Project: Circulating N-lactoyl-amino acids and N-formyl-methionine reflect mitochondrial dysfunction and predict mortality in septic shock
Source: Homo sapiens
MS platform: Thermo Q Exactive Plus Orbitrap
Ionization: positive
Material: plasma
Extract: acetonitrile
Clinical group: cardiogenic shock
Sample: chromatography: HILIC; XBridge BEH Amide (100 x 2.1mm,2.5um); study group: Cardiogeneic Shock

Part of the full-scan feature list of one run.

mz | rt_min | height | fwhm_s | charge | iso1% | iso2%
257.149 | 3.44 | 4.3e5 | 10 | - | - | -
181.061 | 3.44 | 2.6e5 | 10 | - | - | -
211.071 | 3.44 | 2.3e5 | 7 | - | - | -
600.029 | 3.44 | 1.9e5 | 18 | - | - | -
97.028 | 3.44 | 1.8e5 | 8 | - | - | -
629.044 | 3.44 | 1.4e5 | 18 | - | - | -
116.053 | 3.44 | 1.4e5 | 7 | - | - | -
114.128 | 3.44 | 1.3e5 | 10 | - | - | -
100.112 | 3.46 | 8.6e5 | 5 | - | - | -
510.319 | 3.46 | 3.1e5 | 13 | - | - | -
160.133 | 3.46 | 2.4e5 | 8 | - | - | -
541.661 | 3.46 | 1.4e5 | 7 | - | - | -
554.143 | 3.46 | 1.3e5 | 12 | - | - | -
585.271 | 3.46 | 1.2e5 | 6 | - | - | -
631.726 | 3.46 | 1.1e5 | 18 | - | - | -
575.346 | 3.46 | 1.1e5 | 7 | - | - | -
278.069 | 3.46 | 1.0e5 | 5 | - | - | -
482.289 | 3.46 | 1.0e5 | 7 | - | - | -
240.071 | 3.46 | 9.8e4 | 13 | - | - | -
130.065 | 3.46 | 9.6e4 | 7 | - | - | -
174.149 | 3.46 | 8.4e4 | 8 | - | - | -
193.061 | 3.46 | 7.9e4 | 6 | - | - | -
645.064 | 3.48 | 7.8e5 | 21 | 3 | 96 | -
139.050 | 3.48 | 5.0e5 | 10 | - | - | -
125.164 | 3.48 | 4.3e5 | 5 | - | - | -
159.051 | 3.48 | 2.6e5 | 7 | - | - | -
614.369 | 3.48 | 2.1e5 | 12 | - | - | -
115.039 | 3.48 | 1.9e5 | 8 | - | - | -
644.055 | 3.48 | 1.5e5 | 25 | - | - | -
824.484 | 3.48 | 1.5e5 | 12 | - | - | -
466.294 | 3.48 | 1.4e5 | 15 | - | - | -
143.082 | 3.48 | 1.2e5 | 11 | - | - | -
256.300 | 3.48 | 1.1e5 | 44 | - | - | -
630.388 | 3.50 | 1.4e6 | 22 | 3 | 87 | -
616.382 | 3.50 | 1.3e6 | 22 | - | - | -
259.093 | 3.50 | 6.1e5 | 8 | - | - | -
893.542 | 3.50 | 4.6e5 | 21 | - | - | -
376.096 | 3.50 | 4.1e5 | 10 | - | - | -
937.067 | 3.50 | 2.8e5 | 20 | - | - | -
499.564 | 3.50 | 1.8e5 | 19 | - | - | -
488.307 | 3.50 | 1.8e5 | 21 | - | - | -
894.044 | 3.50 | 1.8e5 | 17 | - | - | -
122.024 | 3.50 | 1.7e5 | 8 | - | - | -
233.128 | 3.50 | 1.6e5 | 8 | - | - | -
959.582 | 3.50 | 1.3e5 | 18 | - | - | -
915.556 | 3.52 | 3.2e5 | 21 | - | - | -
603.293 | 3.52 | 2.5e5 | 5 | - | - | -
488.557 | 3.52 | 2.2e5 | 15 | - | - | -
477.550 | 3.52 | 1.8e5 | 14 | - | - | -
223.071 | 3.52 | 1.7e5 | 8 | - | - | -
522.179 | 3.52 | 1.4e5 | 7 | - | - | -
499.815 | 3.52 | 1.2e5 | 15 | - | - | -
111.055 | 3.52 | 1.2e5 | 27 | - | - | -
318.227 | 3.52 | 1.1e5 | 11 | - | - | -
588.033 | 3.52 | 1.0e5 | 13 | - | - | -
206.102 | 3.52 | 8.5e4 | 8 | - | - | -
341.044 | 3.52 | 8.5e4 | 13 | - | - | -
91.054 | 3.54 | 4.5e5 | 7 | - | - | -
102.128 | 3.54 | 2.3e5 | 6 | - | - | -
377.145 | 3.54 | 2.2e5 | 10 | - | - | -
352.223 | 3.54 | 1.3e5 | 7 | - | - | -
528.263 | 3.54 | 9.3e4 | 6 | - | - | -
163.042 | 3.56 | 1.5e6 | 8 | 1 | 6 | -
150.113 | 3.56 | 5.6e5 | 6 | - | - | -
258.170 | 3.56 | 5.2e5 | 11 | 1 | 16 | -
126.066 | 3.56 | 5.1e5 | 7 | - | - | -
154.072 | 3.56 | 3.8e5 | 8 | - | - | -
133.032 | 3.56 | 3.1e5 | 8 | - | - | -
959.081 | 3.56 | 2.0e5 | 24 | - | - | -
328.142 | 3.56 | 1.9e5 | 6 | - | - | -
614.704 | 3.56 | 1.8e5 | 18 | - | - | -
584.258 | 3.56 | 1.2e5 | 7 | - | - | -
165.076 | 3.56 | 8.6e4 | 8 | - | - | -
99.044 | 3.56 | 7.7e4 | 6 | - | - | -
112.051 | 3.58 | 6.6e5 | 7 | - | - | -
298.115 | 3.58 | 3.9e5 | 8 | - | - | -
192.069 | 3.58 | 3.6e5 | 11 | - | - | -
536.285 | 3.58 | 3.4e5 | 4 | - | - | -
244.093 | 3.58 | 1.8e5 | 7 | - | - | -
483.233 | 3.58 | 1.8e5 | 6 | - | - | -
937.569 | 3.58 | 1.7e5 | 20 | - | - | -
673.073 | 3.58 | 1.6e5 | 13 | - | - | -
660.742 | 3.58 | 1.3e5 | 20 | - | - | -
477.300 | 3.58 | 1.3e5 | 18 | - | - | -
285.027 | 3.58 | 1.2e5 | 6 | - | - | -
532.332 | 3.58 | 9.0e4 | 6 | - | - | -
245.150 | 3.60 | 9.8e5 | 6 | - | - | -
91.054 | 3.60 | 7.3e5 | 7 | - | - | -
182.067 | 3.60 | 5.7e5 | 8 | - | - | -
466.209 | 3.60 | 5.6e5 | 5 | - | - | -
476.192 | 3.60 | 5.3e5 | 5 | - | - | -
659.739 | 3.60 | 4.9e5 | 21 | 3 | 101 | -
450.048 | 3.60 | 4.9e5 | 18 | - | - | -
296.149 | 3.60 | 4.9e5 | 7 | 1 | 13 | -
915.054 | 3.60 | 4.6e5 | 21 | - | - | -
197.129 | 3.60 | 4.2e5 | 7 | - | - | -
631.391 | 3.60 | 3.3e5 | 23 | - | - | -
227.175 | 3.60 | 3.1e5 | 5 | - | - | -
124.087 | 3.60 | 3.1e5 | 54 | - | - | -
158.118 | 3.60 | 3.0e5 | 9 | - | - | -
